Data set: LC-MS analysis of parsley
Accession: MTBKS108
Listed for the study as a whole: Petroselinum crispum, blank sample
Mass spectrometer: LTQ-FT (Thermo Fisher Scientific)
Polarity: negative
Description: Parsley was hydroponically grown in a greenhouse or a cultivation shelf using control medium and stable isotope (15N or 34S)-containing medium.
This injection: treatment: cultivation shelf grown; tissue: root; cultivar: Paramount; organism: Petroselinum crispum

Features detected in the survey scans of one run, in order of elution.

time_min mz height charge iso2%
48.88 679.1505 7.3e6 1 5
48.88 1019.2329 9.5e4 2 -
48.96 503.2501 8.9e4 1 -
49.00 691.1871 2.8e5 1 6
49.03 677.2825 2.0e5 1 5
49.11 571.2398 3.9e5 1 3
49.14 729.0964 1.3e6 1 5
49.21 1045.3401 5.3e5 1 12
49.32 565.2142 1.0e5 1 -
49.40 735.1402 7.3e6 1 7
49.40 647.1614 5.9e5 1 5
49.40 1103.2180 1.1e5 2 -
49.40 735.6432 7.4e4 1 -
49.60 627.1563 3.6e5 1 5
49.64 821.2143 3.0e5 1 9
49.68 871.3221 2.5e5 1 6
49.75 753.3121 2.2e5 1 9
49.86 673.2494 5.4e5 1 6
49.86 911.2987 8.2e4 1 15
49.93 632.1078 2.5e5 1 5
49.97 653.1717 2.7e5 1 6
50.00 867.2914 7.6e4 1 6
50.04 1125.2749 7.7e4 1 21
50.11 473.1088 4.6e5 1 2
50.15 517.0984 7.8e5 1 2
50.15 1035.2049 7.3e5 1 14
50.15 563.1041 3.4e5 1 4
50.15 269.0456 1.6e5 1 -
50.15 1203.3224 1.2e5 1 21
50.18 685.2129 6.7e5 1 7
50.26 579.3023 9.8e4 1 4
50.30 553.2139 1.9e5 1 -
50.33 503.0834 7.6e4 1 -
50.41 705.2026 2.8e5 1 8
50.52 451.0915 8.4e4 1 4
50.55 493.2287 3.5e5 1 2
50.63 569.1876 8.9e4 1 -
50.63 481.2292 7.8e4 1 -
50.74 657.2394 2.5e5 1 6
50.74 497.1665 2.1e5 1 -
50.77 543.1718 5.2e5 1 3
50.77 560.1620 1.0e5 1 -
50.81 549.1617 1.4e5 1 4
50.84 1167.3952 8.7e4 1 25
50.91 715.2239 3.3e5 1 7
50.91 1339.4489 1.3e5 1 41
50.91 798.2625 9.1e4 1 11
50.99 871.3211 1.6e6 1 6
51.06 937.3123 1.3e6 1 12
51.06 1021.2625 1.8e5 1 -
51.10 891.3086 1.7e5 1 13
51.17 777.1887 1.7e5 1 10
51.21 1111.3682 1.0e5 1 22
51.25 669.2178 5.0e6 1 6
51.25 1127.3636 2.1e5 1 19
51.25 413.1453 2.0e5 1 -
51.25 1339.4490 1.2e5 1 34
51.28 905.2880 3.0e5 1 11
51.28 583.1671 7.4e4 1 -
51.59 493.2288 1.5e5 1 -
51.66 683.1974 1.0e5 1 -
51.78 543.1715 5.9e5 1 2
51.78 717.2029 1.4e5 1 7
51.78 651.1561 1.3e5 1 6
51.82 685.2577 1.1e5 1 9
51.82 605.1513 9.1e4 1 7
51.89 597.0555 9.1e4 1 4
51.93 869.3068 7.8e4 1 6
51.96 579.2291 4.1e5 1 4
52.04 685.2134 8.7e4 1 7
52.08 719.2182 3.5e5 1 6
52.16 693.1659 6.0e5 1 5
52.27 871.3203 1.1e6 1 5
52.27 725.2446 8.4e4 1 9
52.35 413.1452 7.4e4 1 -
52.39 710.3073 7.9e4 1 6
52.47 791.2036 2.0e5 1 8
52.72 725.2441 1.5e5 1 8
52.80 695.2337 9.7e4 1 9
53.16 695.2339 8.7e4 - -
53.24 583.1662 5.6e5 1 4
53.24 539.1769 1.0e5 1 4
53.24 1019.3041 9.0e4 1 18
53.32 837.2611 1.9e5 1 9
53.36 740.2698 1.7e5 1 7
53.36 685.2576 9.8e4 1 8
53.48 889.2917 1.1e5 1 12
53.72 803.2041 1.1e5 1 6
53.80 855.3284 7.3e4 1 -
53.87 1117.5412 3.5e6 1 18
53.87 1163.5462 2.3e6 1 19
53.87 1118.0450 1.5e6 2 -
53.87 1120.5540 1.2e5 1 7
53.91 1246.5870 1.2e5 1 25
54.03 805.2196 2.0e5 1 10
54.11 743.2188 8.9e4 1 8
54.57 740.2697 9.7e4 1 6
54.57 577.1232 7.8e4 1 4
54.86 667.2025 1.3e5 1 7
54.98 564.2378 5.1e5 1 3
55.10 1003.2515 7.4e4 1 15
55.14 740.2689 3.4e5 1 6
55.27 745.2340 8.6e4 1 9
55.65 919.3026 1.1e5 1 12
55.90 829.2185 1.1e5 1 12
55.90 663.1229 8.4e4 1 6
56.11 796.2898 9.1e4 1 7
56.18 1087.5336 2.7e5 1 20
56.18 1133.5381 1.6e5 1 19
56.64 796.2885 6.2e5 1 5
56.76 955.4894 5.9e5 1 12
56.76 1001.4942 1.9e5 1 15
57.05 831.2340 9.8e4 1 10
57.13 740.2694 8.3e4 1 8
57.71 796.2882 1.7e6 1 4
58.12 738.2536 1.9e5 1 6
58.41 772.2958 8.4e4 1 7
58.50 564.2380 1.7e5 1 3
58.54 739.2675 2.5e5 1 7
58.54 559.2770 7.4e4 1 4
58.62 796.2888 2.4e5 1 5
59.16 466.2445 1.4e5 1 2
59.24 764.3158 6.3e5 1 5
59.41 596.2643 1.2e5 1 4
59.49 580.2332 1.2e5 1 3
59.91 780.2944 8.1e4 1 6
60.12 580.2331 9.7e4 - -
60.21 796.2892 1.1e5 1 6
60.33 564.2381 7.7e4 1 3
60.38 635.2752 8.7e4 1 5
60.50 566.2536 2.7e5 1 3
60.67 1026.3262 9.7e4 1 13
60.80 710.3431 7.6e4 1 7
61.06 796.2891 1.0e5 1 6
61.56 726.2899 1.6e5 1 6
61.56 710.3431 8.2e4 1 6
61.65 636.2588 2.6e5 1 4
61.65 451.2447 1.9e5 1 2
61.89 329.2333 8.0e4 1 -
62.06 796.2902 4.4e5 1 6
62.14 1131.4890 2.2e6 1 -
62.23 564.2379 1.8e7 1 3
62.23 1412.1149 4.0e5 2 -
62.27 1129.4833 8.4e6 1 -
62.27 1129.9895 2.6e5 1 11
62.27 1133.4909 1.0e5 1 7
62.30 306.0766 4.5e5 - -
62.36 780.2966 1.4e5 1 7
63.06 596.2643 9.3e4 1 4
63.15 780.2939 2.6e5 1 5
63.23 507.2169 1.2e5 1 4
63.32 576.2383 9.2e4 1 4
63.74 564.2379 1.3e5 1 4
64.39 780.2940 1.4e5 1 6
64.68 757.3563 9.5e4 1 9
64.68 378.1745 8.9e4 1 4
64.72 1334.6756 9.6e4 1 31
64.76 1001.4935 2.3e6 1 14
64.76 955.4886 9.7e5 1 10
64.76 955.9921 1.0e5 1 -
64.76 1084.5332 8.3e4 1 19
65.18 566.2537 9.8e4 1 5
66.16 748.3216 3.4e5 1 6
67.44 632.2999 2.1e6 1 4
67.91 575.2241 2.3e5 1 4
68.16 925.4798 1.1e5 1 14
68.25 625.2069 4.4e5 1 6
68.25 671.2125 1.7e5 1 6
68.25 688.2025 1.0e5 1 7
68.89 548.2431 2.4e5 1 3
69.23 620.2641 1.4e5 1 5
69.45 550.2589 1.8e5 1 4
69.49 710.2954 7.5e4 1 6
69.83 632.3000 2.5e6 1 4
69.83 793.4381 1.2e5 1 11
69.83 839.4437 1.0e5 1 11
70.21 1097.4944 7.5e6 1 26
70.25 548.2431 1.1e7 1 3
70.25 1097.4535 2.7e5 1 -
70.25 306.0767 2.6e5 1 5
70.29 1109.4608 2.0e5 1 13
70.37 560.2078 1.6e5 1 4
70.60 646.3156 4.0e5 1 5
71.07 669.1969 1.6e5 1 7
71.07 623.1917 1.0e5 1 7
71.20 923.3127 9.0e4 1 14
71.46 387.2287 8.0e4 1 3
71.46 909.3339 8.0e4 1 17
71.58 721.3637 2.7e5 1 7
72.90 252.0747 1.3e5 - -
73.10 251.0711 2.0e6 1 1
73.10 503.1495 1.0e6 1 4
73.14 1060.2192 8.2e4 1 28
73.29 401.2079 2.0e5 1 3
74.16 405.2390 4.5e5 1 2
74.50 983.3134 9.3e4 1 19
74.80 403.2237 7.4e4 1 3
75.01 511.2183 1.4e5 1 3
75.01 433.1867 9.2e4 1 1
75.01 330.9797 8.2e4 1 -
75.05 528.2084 2.3e5 1 3
75.05 501.1895 1.1e5 1 30
75.22 696.3318 8.8e4 1 7
75.42 727.2380 2.5e6 1 9
75.67 937.3074 1.6e5 1 18
75.84 723.3794 1.8e6 1 6
75.84 677.3754 1.3e5 1 7
75.96 1111.5712 7.5e4 1 22
76.11 867.3793 2.3e6 1 13
76.11 479.1919 7.9e5 1 2
76.11 496.1822 4.2e5 1 2
76.11 433.1868 2.2e5 - -
76.11 562.2295 1.6e5 1 3
76.11 469.1635 1.6e5 1 30
76.11 609.2191 8.7e4 1 5
76.11 903.3571 8.1e4 1 25
76.23 937.3073 1.5e5 1 16
76.31 713.2588 7.0e5 1 8
76.39 698.3476 7.7e4 1 6
77.34 723.3793 2.1e5 1 6
78.12 625.2067 9.8e5 1 5
78.12 671.2124 2.7e5 1 7
78.24 403.2238 1.0e5 1 2
78.49 476.2775 1.4e6 1 1
78.49 953.5629 2.0e5 1 13
78.78 401.2078 4.2e5 1 2
78.99 699.3793 2.3e5 1 5
79.48 1054.4526 1.3e5 1 15
79.91 476.2775 7.0e5 1 2
80.47 559.3119 1.3e5 1 3
80.82 699.3795 9.3e4 1 7
81.35 725.3956 8.0e4 1 8
81.78 709.2279 8.2e4 1 9
82.18 937.3063 2.1e5 1 17
82.88 564.3298 2.1e6 1 3
82.88 1083.6643 1.9e5 1 17
83.25 937.3074 8.8e4 1 17
84.07 520.2675 3.2e5 1 2
84.28 452.2778 3.9e5 1 1
84.71 564.3298 1.1e6 1 3
85.21 387.2284 6.2e5 1 2
85.60 561.3273 3.4e5 1 4
86.69 478.2937 8.1e4 1 -
86.77 1038.4580 9.3e4 1 15
87.64 453.1683 1.9e5 1 26
87.64 463.1973 1.6e5 1 2
87.64 417.1918 1.3e5 - -
87.64 871.3667 7.9e4 1 24
87.68 835.3892 1.3e6 1 10
87.68 480.1874 1.4e5 1 2
91.55 494.9691 7.7e4 1 -
93.41 540.3300 3.6e5 1 3
100.73 544.9660 3.2e5 1 -
100.73 480.9703 9.4e4 1 -
100.77 473.2909 9.0e4 1 4
102.61 453.2709 1.6e5 1 6
102.90 443.2422 9.8e4 - -
104.28 633.4007 1.2e5 1 6
